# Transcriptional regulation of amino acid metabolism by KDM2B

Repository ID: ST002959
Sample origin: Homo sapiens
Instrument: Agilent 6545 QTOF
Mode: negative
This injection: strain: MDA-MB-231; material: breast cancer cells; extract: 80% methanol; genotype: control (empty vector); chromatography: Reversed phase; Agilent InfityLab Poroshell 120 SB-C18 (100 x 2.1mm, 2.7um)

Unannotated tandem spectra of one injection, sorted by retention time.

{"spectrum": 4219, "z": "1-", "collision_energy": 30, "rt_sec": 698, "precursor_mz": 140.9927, "peak_mz": [54.1617,59.0030,59.5135,70.2499,75.1852,96.1878,96.6386,108.6194,115.3497], "relInt": [87,87,91,85,90,98,100,89,85]}

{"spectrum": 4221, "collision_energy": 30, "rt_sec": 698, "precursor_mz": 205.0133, "peak_mz": [130.0166,131.0123,149.0237,158.0108,159.0083,160.0134,161.0225,164.9949,174.0242,175.0191,185.0024], "relInt": [10,22,1,39,100,1,2,2,1,3,1]}

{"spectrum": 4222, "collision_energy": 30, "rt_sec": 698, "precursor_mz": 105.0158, "peak_mz": [51.9722,58.0207,58.7980,96.5117,99.2175,103.1397], "relInt": [87,82,100,97,98,94]}

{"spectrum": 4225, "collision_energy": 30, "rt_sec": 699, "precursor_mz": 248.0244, "peak_mz": [130.0152,131.0124,173.0273,174.0224,175.0193,188.9969,201.0213,202.0197,203.0151,206.9874,209.0018,217.0357,218.0312,219.0263,220.0295,221.0235,226.9922,228.9900], "relInt": [20,24,22,80,59,15,17,87,75,15,17,30,100,64,16,14,24,49]}

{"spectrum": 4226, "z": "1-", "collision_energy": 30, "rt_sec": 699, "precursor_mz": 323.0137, "peak_mz": [52.9930,78.9574,86.0630,154.9915,178.9904,192.9899,198.9988,214.9912,216.9874,219.0049,234.9989,236.9968,239.0133,242.9876,244.8957,262.9947,282.9793,302.9836], "relInt": [9,10,9,12,14,38,79,13,37,100,14,10,23,29,10,38,67,17]}

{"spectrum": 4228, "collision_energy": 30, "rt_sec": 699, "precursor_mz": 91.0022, "peak_mz": [57.8504,62.4606,65.6643,70.3584,71.1498], "relInt": [39,37,38,36,100]}

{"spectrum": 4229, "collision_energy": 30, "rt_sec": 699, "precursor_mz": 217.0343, "peak_mz": [86.0085,87.0051,130.0152,131.0123,133.0090,144.0314,146.9863,171.0302,172.0272,176.9971,197.0032,199.0222,200.0196,217.0329], "relInt": [5,6,1,1,1,2,1,1,5,1,2,2,4,100]}

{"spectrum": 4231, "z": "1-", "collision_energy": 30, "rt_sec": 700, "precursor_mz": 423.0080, "peak_mz": [248.9960,278.9878,298.9907,318.9986,324.3336], "relInt": [14,100,72,12,9]}

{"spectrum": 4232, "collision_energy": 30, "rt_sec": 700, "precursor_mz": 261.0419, "peak_mz": [129.0198,130.0166,131.0123,216.0386,217.0356,218.0308,219.0259,220.9830,240.9881,242.0341,243.0307,244.0287,261.0429], "relInt": [27,100,62,2,17,26,4,2,2,2,9,8,10]}

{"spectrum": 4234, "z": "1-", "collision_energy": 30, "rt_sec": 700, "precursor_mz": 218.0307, "peak_mz": [86.0085,87.0050,130.0166,131.0123,135.0057,144.0314,145.0284,172.0271,173.0242,178.9927,198.9824,200.0196,218.0310], "relInt": [3,6,1,1,1,1,1,3,4,1,1,2,100]}

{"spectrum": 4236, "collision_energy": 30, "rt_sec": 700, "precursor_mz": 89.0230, "peak_mz": [55.5524,85.2382,89.0232], "relInt": [3,3,100]}

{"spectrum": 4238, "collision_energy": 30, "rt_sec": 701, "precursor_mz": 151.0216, "peak_mz": [78.9847,83.0889,104.0195,105.0157,108.1400,122.9514,130.0166,131.0123,132.1360], "relInt": [3,5,22,100,4,5,5,15,4]}

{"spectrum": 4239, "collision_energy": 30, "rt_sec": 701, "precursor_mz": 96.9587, "peak_mz": [53.1581,71.7190,78.9574,79.9558,96.9584], "relInt": [1,2,75,5,100]}

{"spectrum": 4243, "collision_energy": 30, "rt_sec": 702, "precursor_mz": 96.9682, "peak_mz": [78.9574,79.9556,81.5755], "relInt": [100,6,1]}

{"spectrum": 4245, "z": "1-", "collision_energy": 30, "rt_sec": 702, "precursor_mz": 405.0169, "peak_mz": [109.1269,151.0175,209.1165,240.9880,254.9864,260.9957,281.0018,284.9750,301.0075,302.9886,304.9844,321.0130,344.9940], "relInt": [4,5,5,45,10,100,78,5,18,6,6,5,5]}

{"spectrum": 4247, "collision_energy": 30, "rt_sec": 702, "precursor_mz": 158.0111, "peak_mz": [57.0333,70.9975,86.9921,89.0225,92.9947,95.0298,97.0644,102.9868,113.0589,114.9877,116.9381,129.0198,130.0166,131.0122,148.0262,158.0111], "relInt": [3,3,5,5,5,3,4,11,7,18,3,10,91,100,4,24]}

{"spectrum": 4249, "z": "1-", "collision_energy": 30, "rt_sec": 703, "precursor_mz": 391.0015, "peak_mz": [67.0689,82.0246,216.9904,264.9923,266.9880,267.9879,270.1607,271.0008,286.9930,307.0000,336.6576], "relInt": [2,3,7,4,100,3,3,3,43,6,3]}

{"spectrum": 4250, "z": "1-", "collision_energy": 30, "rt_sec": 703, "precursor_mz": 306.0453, "peak_mz": [130.0153,131.0125,173.0266,174.0221,175.0194,216.9898,242.9876,244.0265,244.9827,246.9993,261.0436,262.0389,263.0352,264.9905,266.9874,287.0398,288.0338,289.0324], "relInt": [13,22,11,86,100,12,6,11,11,9,6,22,6,11,33,20,65,19]}

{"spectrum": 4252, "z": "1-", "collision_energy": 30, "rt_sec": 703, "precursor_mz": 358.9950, "peak_mz": [92.9947,104.9373,160.9603,232.9823,248.9960,254.9864,255.9897,274.9919,278.9868,295.0012,298.9966,306.3378,314.0318,315.0265,318.9824], "relInt": [3,2,2,5,2,100,4,12,11,4,5,2,2,3,5]}

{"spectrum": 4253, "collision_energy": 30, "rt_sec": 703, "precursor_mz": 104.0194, "peak_mz": [52.4855,60.6639,65.2234,70.4705,70.6645,91.6327,97.7226], "relInt": [23,29,23,100,25,23,34]}

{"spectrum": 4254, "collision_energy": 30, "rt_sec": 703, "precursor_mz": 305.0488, "peak_mz": [130.0168,131.0124,173.0267,174.0241,175.0190,181.0084,216.9904,220.9835,243.0307,244.0256,244.9823,261.0437,262.0376,264.9908,284.9978,286.0415,287.0394,288.0335], "relInt": [20,15,41,100,47,8,11,12,9,9,28,12,12,30,10,13,55,40]}

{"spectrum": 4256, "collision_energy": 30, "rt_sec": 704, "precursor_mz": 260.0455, "peak_mz": [128.0235,129.0198,130.0166,131.0122,154.9916,174.9973,192.9894,215.0420,216.0381,217.0356,218.0306,220.9830,238.9922,240.9882,242.0347,243.0307,260.0459], "relInt": [5,62,100,30,3,3,3,1,12,30,11,2,2,3,8,13,8]}

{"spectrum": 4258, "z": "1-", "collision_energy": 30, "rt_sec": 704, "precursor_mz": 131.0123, "peak_mz": [87.0436], "relInt": [100]}

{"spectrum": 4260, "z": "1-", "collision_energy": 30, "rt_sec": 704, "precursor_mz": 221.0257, "peak_mz": [89.0037,92.9938,113.0008,130.0166,131.0123,137.0004,154.9913,157.0077,161.0010,174.0237,175.0191,176.0184,177.0909,178.1237,185.8742,191.0140,192.9899,200.9969], "relInt": [19,6,4,4,8,4,43,5,4,30,100,9,6,6,7,6,5,11]}

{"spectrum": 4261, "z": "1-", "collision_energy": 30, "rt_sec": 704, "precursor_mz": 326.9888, "peak_mz": [71.0094,92.9947,102.9264,168.9887,203.0121,216.9904,218.9869,220.9830,223.0002,238.9923,242.9875,243.9895,246.9993,262.9907,266.9868,286.9944,307.0051,326.9869], "relInt": [7,7,2,4,5,5,3,3,4,3,100,4,3,3,32,12,5,5]}

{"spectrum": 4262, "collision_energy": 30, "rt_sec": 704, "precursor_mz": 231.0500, "peak_mz": [86.0092,87.0059,99.9243,101.0036,115.9193,116.9933,130.0152,143.0705,170.9857,171.1024,182.9855,190.9915,210.9992,231.0513], "relInt": [4,5,6,4,6,3,3,3,4,3,8,19,27,100]}

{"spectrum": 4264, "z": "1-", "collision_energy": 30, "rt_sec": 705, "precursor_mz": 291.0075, "peak_mz": [129.0198,130.0167,131.0124,144.0330,145.0283,154.9933,166.9917,182.9879,186.9967,204.9887,207.0049,210.9818,218.0310,223.0002,230.9883,244.0256,250.9942,270.9764], "relInt": [10,28,38,8,23,7,7,11,100,22,28,21,13,6,19,7,14,22]}

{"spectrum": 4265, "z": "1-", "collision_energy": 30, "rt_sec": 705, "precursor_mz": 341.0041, "peak_mz": [68.9942,197.0215,204.9909,214.9942,216.9874,232.9823,236.9969,237.9966,240.9882,251.0131,252.9900,254.9864,257.0032,260.9756,280.9838,300.9926], "relInt": [3,3,3,3,41,4,100,4,9,3,5,4,28,6,9,8]}

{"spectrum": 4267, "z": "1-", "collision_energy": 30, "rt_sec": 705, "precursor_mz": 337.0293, "peak_mz": [69.9332,77.1047,186.9994,193.0076,204.9881,213.0134,216.9904,228.9901,232.9822,233.1612,236.9968,252.9899,256.9811,276.9903,296.9961,316.9817], "relInt": [66,10,12,53,27,69,19,22,100,10,34,48,47,43,23,21]}

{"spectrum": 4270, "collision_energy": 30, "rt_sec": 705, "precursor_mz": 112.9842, "peak_mz": [59.8846,60.3901,63.5429,68.9943,71.3106,106.9206,112.9837], "relInt": [2,2,2,100,4,2,5]}

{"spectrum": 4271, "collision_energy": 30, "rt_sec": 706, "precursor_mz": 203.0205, "peak_mz": [116.9945,129.0198,130.0167,131.0123,148.0262,154.9915,156.0178,157.0152,158.0108,160.0269,173.0269,174.0220,182.9881], "relInt": [1,7,18,2,1,1,2,35,100,2,2,4,3]}

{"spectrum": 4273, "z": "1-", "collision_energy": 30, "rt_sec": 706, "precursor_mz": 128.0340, "peak_mz": [59.9748,71.0009,89.4406,94.7475,97.7813,128.0344], "relInt": [32,100,43,35,36,90]}

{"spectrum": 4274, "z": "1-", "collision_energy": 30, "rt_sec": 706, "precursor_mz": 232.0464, "peak_mz": [86.0085,87.0051,99.9243,101.0036,102.0036,102.9997,115.9193,116.9945,166.9917,173.0011,187.0431,187.8708,190.9915,192.9899,204.9881,210.9992,212.9959,232.0474], "relInt": [2,5,3,3,6,2,2,2,3,2,2,2,4,2,3,5,2,100]}

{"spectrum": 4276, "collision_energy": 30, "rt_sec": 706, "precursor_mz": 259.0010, "peak_mz": [128.0234,129.0198,130.0166,131.0123,146.9373,154.9913,174.9973,192.9894,195.0043,215.0421,216.0385,217.0331,218.9869,228.1608,238.9923,241.0379,242.0351,258.9995], "relInt": [20,100,80,8,9,17,31,27,8,6,32,19,8,10,15,5,20,11]}

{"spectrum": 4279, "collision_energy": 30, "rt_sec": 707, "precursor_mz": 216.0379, "peak_mz": [63.9518,80.0717,85.0125,86.0084,87.0051,107.9536,144.0314,149.8328,152.9959,153.1274,154.1312,166.9896,171.0302,176.9948,194.9862,197.0032,199.0223,216.0384], "relInt": [2,2,3,8,4,2,2,2,2,15,3,3,5,3,4,4,6,100]}

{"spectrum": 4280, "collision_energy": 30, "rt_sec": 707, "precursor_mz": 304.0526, "peak_mz": [129.0198,130.0152,172.0296,173.0269,174.0242,175.0193,181.0084,201.0132,216.9906,220.9830,243.0308,244.9825,260.0464,261.0444,264.9909,282.9824,286.0409,287.0394], "relInt": [15,19,13,97,100,21,14,14,40,16,20,46,14,29,44,24,57,93]}

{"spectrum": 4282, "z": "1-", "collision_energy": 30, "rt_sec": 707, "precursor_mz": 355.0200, "peak_mz": [70.0949,116.8926,121.1608,130.9910,190.9915,204.9889,210.9994,231.0050,234.9818,244.9830,248.9773,251.0143,252.2550,254.9864,261.1117,270.9787,294.9820,314.9841], "relInt": [16,4,4,6,6,23,35,100,5,6,7,34,5,11,5,26,15,8]}

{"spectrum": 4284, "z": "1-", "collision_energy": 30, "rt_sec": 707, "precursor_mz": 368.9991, "peak_mz": [179.0086,185.0024,189.0980,205.0080,216.9904,225.0143,244.9830,248.9997,264.9922,284.9978,288.9914,328.9870], "relInt": [9,8,7,35,19,34,76,11,100,22,21,11]}

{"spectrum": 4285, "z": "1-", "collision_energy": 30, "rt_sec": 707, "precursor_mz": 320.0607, "peak_mz": [70.0470,174.0240,175.0194,188.0394,189.0363,214.9942,216.9876,232.9857,236.9968,238.9923,240.9871,258.9995,260.9956,278.9886,281.0016,288.0338,298.9966,302.0510], "relInt": [76,70,100,50,41,52,71,57,48,46,61,40,55,38,42,39,42,71]}

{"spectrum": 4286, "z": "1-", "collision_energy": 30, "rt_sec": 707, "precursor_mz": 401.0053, "peak_mz": [171.1173,190.9940,217.0086,228.8554,228.9901,231.0049,237.0141,248.9960,256.9833,276.9927,296.9966,320.9967,332.1911,356.0408,356.9153,357.9216,367.0255,383.0373], "relInt": [8,8,8,8,12,8,31,24,47,49,36,7,7,8,100,9,10,23]}

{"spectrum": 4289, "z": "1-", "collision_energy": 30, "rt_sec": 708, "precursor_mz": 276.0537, "peak_mz": [129.0202,130.0154,131.0124,143.0348,144.0314,145.0285,192.9876,216.9904,231.0515,232.0476,233.0429,236.9968,244.0293,254.9863,256.9832,258.0450,259.0390,276.0554], "relInt": [10,72,100,4,36,51,15,4,6,29,16,7,6,14,5,11,4,10]}

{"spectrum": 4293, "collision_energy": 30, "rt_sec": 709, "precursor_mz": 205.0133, "peak_mz": [130.0166,131.0123,158.0108,159.0083,160.0134,161.0227,164.9956,174.0243,175.0193,185.0024], "relInt": [10,22,38,100,2,2,2,1,3,1]}

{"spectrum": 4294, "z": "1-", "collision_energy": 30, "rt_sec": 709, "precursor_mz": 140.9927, "peak_mz": [53.2147,80.6835,112.4547,113.3605,121.9962], "relInt": [92,93,99,100,89]}

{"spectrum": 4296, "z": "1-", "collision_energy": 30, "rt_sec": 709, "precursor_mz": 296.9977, "peak_mz": [68.9944,94.9938,112.9838,156.1621,162.9979,175.0610,193.0077,207.7891,209.0018,213.0136,226.9950,228.9901,236.9968,255.9897,256.9809,276.9915,296.9946], "relInt": [50,7,100,4,40,3,4,4,4,5,12,6,8,4,21,20,17]}

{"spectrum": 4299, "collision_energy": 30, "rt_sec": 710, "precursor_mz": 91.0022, "peak_mz": [51.6562,55.6389,56.9639,65.8941,73.9057], "relInt": [87,85,93,96,100]}

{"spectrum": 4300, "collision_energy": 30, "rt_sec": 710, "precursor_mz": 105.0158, "peak_mz": [54.4689,70.8508], "relInt": [24,100]}

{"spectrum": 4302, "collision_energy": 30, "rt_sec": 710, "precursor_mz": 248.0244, "peak_mz": [130.0154,131.0122,173.0269,174.0245,175.0197,178.9927,188.9969,201.0213,202.0171,203.0149,206.9874,209.0018,217.0325,218.0309,219.0266,220.0295,226.9948,228.9901], "relInt": [20,22,16,73,51,12,13,14,100,56,15,12,23,94,54,11,23,48]}

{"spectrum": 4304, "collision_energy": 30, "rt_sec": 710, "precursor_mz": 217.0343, "peak_mz": [86.0085,87.0051,130.0166,131.0123,143.0348,144.0314,145.0284,152.9959,154.1312,171.0302,172.0273,176.9971,189.1300,197.0032,199.0223,200.0193,217.0359], "relInt": [6,6,1,1,1,1,1,1,1,2,4,1,1,1,2,3,100]}

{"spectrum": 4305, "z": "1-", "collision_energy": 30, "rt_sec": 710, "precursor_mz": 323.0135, "peak_mz": [68.9942,69.9749,94.9938,154.9915,164.1586,174.9973,192.9899,198.9987,214.9942,216.9903,219.0054,239.0133,242.9876,254.9864,258.9797,262.9947,282.9775,302.9836], "relInt": [11,49,10,13,10,14,30,67,16,42,100,23,34,16,11,37,60,19]}

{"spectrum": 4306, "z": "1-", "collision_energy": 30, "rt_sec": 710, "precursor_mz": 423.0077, "peak_mz": [69.9987,85.9367,187.1086,256.9871,264.7592,278.9879,298.9907,318.9986,332.1854], "relInt": [31,6,6,7,7,100,51,12,6]}

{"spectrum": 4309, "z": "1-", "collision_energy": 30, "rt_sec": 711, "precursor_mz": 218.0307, "peak_mz": [68.9942,86.0084,87.0051,130.0152,131.0123,135.0057,144.0314,145.0284,172.0274,173.0245,178.9904,198.9983,200.0192,201.0159,218.0310], "relInt": [1,2,6,1,1,1,1,1,4,4,1,1,2,1,100]}

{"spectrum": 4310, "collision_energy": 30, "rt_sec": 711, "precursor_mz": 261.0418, "peak_mz": [129.0198,130.0166,131.0122,216.0387,217.0358,218.0309,219.0260,240.9871,242.0355,243.0307,244.0293,261.0429], "relInt": [25,100,60,3,18,26,4,2,2,9,8,9]}

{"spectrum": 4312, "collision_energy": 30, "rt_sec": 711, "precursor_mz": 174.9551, "peak_mz": [118.9648,146.9592,147.9630,154.9915,160.9759,174.9554], "relInt": [10,100,1,6,7,12]}

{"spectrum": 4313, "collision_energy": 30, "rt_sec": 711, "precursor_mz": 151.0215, "peak_mz": [104.0195,105.0157,106.9562,122.9527,130.0166,131.0123], "relInt": [18,100,4,4,6,17]}

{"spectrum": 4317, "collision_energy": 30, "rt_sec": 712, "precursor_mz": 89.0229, "peak_mz": [72.3459,89.0234], "relInt": [8,100]}

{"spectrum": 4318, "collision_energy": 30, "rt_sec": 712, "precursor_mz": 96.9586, "peak_mz": [78.9574,79.9557,96.9584], "relInt": [68,4,100]}

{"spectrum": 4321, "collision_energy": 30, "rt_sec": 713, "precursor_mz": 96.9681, "peak_mz": [54.0413,78.9574,79.9556], "relInt": [1,100,6]}

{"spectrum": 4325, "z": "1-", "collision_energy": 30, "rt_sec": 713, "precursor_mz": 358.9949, "peak_mz": [70.0819,73.0372,133.1299,177.1513,232.9823,252.9900,254.9862,255.9897,271.0008,274.9927,278.9862,298.9966,312.1140,314.0318,315.0265,318.9770,327.0542,358.9966], "relInt": [8,1,2,1,3,2,100,4,2,13,10,4,2,4,2,2,2,3]}

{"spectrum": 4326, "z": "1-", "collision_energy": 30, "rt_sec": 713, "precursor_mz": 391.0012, "peak_mz": [63.9033,109.9392,117.1291,216.9874,244.9830,266.9875,267.9879,286.9931,290.9867,307.0000,330.9827], "relInt": [3,2,3,10,5,100,4,38,4,5,4]}

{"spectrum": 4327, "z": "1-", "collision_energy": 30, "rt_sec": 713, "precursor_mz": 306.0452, "peak_mz": [130.0167,131.0120,173.0265,174.0242,175.0192,216.9901,226.9950,244.0295,244.9819,246.9993,261.0436,262.0381,263.0352,264.9899,266.9865,287.0395,288.0336,289.0324], "relInt": [12,23,15,98,100,9,7,9,10,6,5,18,8,9,34,23,60,24]}

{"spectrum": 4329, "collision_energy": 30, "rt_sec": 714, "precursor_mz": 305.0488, "peak_mz": [130.0166,131.0122,173.0267,174.0240,175.0190,181.0084,216.9899,220.9830,243.0307,244.0293,244.9824,261.0432,262.0387,264.9900,284.9971,286.0404,287.0385,288.0334], "relInt": [18,13,42,100,49,7,14,9,8,9,29,13,16,23,10,11,53,42]}

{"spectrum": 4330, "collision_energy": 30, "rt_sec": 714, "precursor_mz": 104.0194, "peak_mz": [61.1359,89.2932], "relInt": [82,100]}

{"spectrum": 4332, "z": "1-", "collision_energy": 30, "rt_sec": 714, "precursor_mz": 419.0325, "peak_mz": [67.0887,115.8957,228.9901,234.9989,244.9866,248.9960,255.0050,266.9879,275.0144,294.9820,298.9966,314.9841,372.2286,373.2322], "relInt": [11,11,25,27,16,26,100,30,70,70,22,26,99,30]}

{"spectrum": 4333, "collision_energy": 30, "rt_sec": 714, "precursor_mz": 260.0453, "peak_mz": [128.0233,129.0198,130.0166,131.0122,154.9915,174.9973,192.9897,216.0385,217.0358,218.0310,220.9830,240.9882,242.0349,243.0307,260.0464], "relInt": [5,60,100,27,3,3,3,12,27,10,1,3,7,12,8]}

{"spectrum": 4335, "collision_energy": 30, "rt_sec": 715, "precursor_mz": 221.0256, "peak_mz": [58.9931,72.0132,89.0037,92.9947,113.0008,116.9957,131.0125,152.9959,154.9915,174.0240,175.0192,176.0184,181.0084,185.8742,191.0140,192.9873,200.9969,205.2556], "relInt": [3,5,14,4,7,3,14,3,24,32,100,6,5,4,4,7,7,3]}

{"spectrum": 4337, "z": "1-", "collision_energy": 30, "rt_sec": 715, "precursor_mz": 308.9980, "peak_mz": [53.9209,72.0654,131.0123,175.0193,177.9907,185.1122,200.9969,204.9881,205.9911,219.0268,224.9941,228.9901,240.9882,245.0012,248.9964,268.9853,288.9867,308.9995], "relInt": [5,5,6,6,6,6,8,100,8,8,59,29,10,9,30,24,9,12]}

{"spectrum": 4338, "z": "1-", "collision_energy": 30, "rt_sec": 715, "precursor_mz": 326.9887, "peak_mz": [86.1115,92.9947,96.9683,146.8393,168.9262,216.9904,223.0002,242.9874,243.9895,246.9993,262.9907,266.9864,286.9911,307.0000,326.9869], "relInt": [3,4,3,3,3,6,3,100,5,3,6,30,12,5,6]}

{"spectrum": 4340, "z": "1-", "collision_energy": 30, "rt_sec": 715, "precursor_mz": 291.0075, "peak_mz": [129.0198,130.0163,131.0122,144.0314,145.0284,166.9917,174.9973,186.9990,204.9886,207.0043,210.9992,217.0329,218.0310,230.9883,244.0256,250.9942,261.0396,270.9797], "relInt": [11,54,58,11,45,13,16,100,39,51,14,10,21,23,18,28,12,29]}

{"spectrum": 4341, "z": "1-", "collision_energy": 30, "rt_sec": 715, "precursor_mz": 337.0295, "peak_mz": [173.9155,186.9994,193.0077,204.9881,213.0131,216.9904,228.9901,232.9858,236.9968,244.1161,248.9960,252.9900,256.9832,266.9879,272.9964,276.9927,296.9961,316.9871], "relInt": [11,16,45,23,62,11,22,100,24,11,30,24,43,11,11,35,20,30]}

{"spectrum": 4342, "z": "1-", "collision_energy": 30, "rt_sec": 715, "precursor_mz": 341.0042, "peak_mz": [108.0249,112.9848,158.8525,159.8504,214.9942,216.9909,236.9967,252.9900,254.9864,257.0026,260.9796,280.9838,288.8004,300.9926,340.9994], "relInt": [5,8,5,5,14,57,100,10,13,30,10,13,6,20,7]}

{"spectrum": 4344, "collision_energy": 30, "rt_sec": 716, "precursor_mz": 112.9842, "peak_mz": [50.9312,68.9942,105.0873,112.9848], "relInt": [2,100,2,5]}

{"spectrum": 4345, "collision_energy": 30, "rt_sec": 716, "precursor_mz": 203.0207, "peak_mz": [116.9945,129.0199,130.0167,131.0123,148.0262,156.0178,157.0152,158.0108,160.0269,173.0269,174.0239,182.9879], "relInt": [1,6,17,2,1,1,37,100,2,2,3,3]}

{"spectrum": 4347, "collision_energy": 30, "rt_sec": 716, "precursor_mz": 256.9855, "peak_mz": [71.0100,92.9946,108.9897,114.0771,140.9961,142.9910,146.9863,152.9959,170.9855,173.0032,180.9899,188.9969,190.9915,192.9897,208.9847,212.9959,216.9904,236.9779], "relInt": [9,100,10,3,45,9,5,4,19,4,10,4,5,26,80,4,50,88]}

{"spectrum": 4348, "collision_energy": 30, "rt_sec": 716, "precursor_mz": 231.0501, "peak_mz": [72.9768,86.0085,87.0051,92.9938,99.9243,101.0209,115.9193,118.9561,146.0811,170.9878,182.9855,187.8708,190.9915,202.9929,210.9992,213.1375,214.0346,231.0515], "relInt": [3,7,5,3,9,3,5,3,4,4,8,5,19,3,30,6,3,100]}
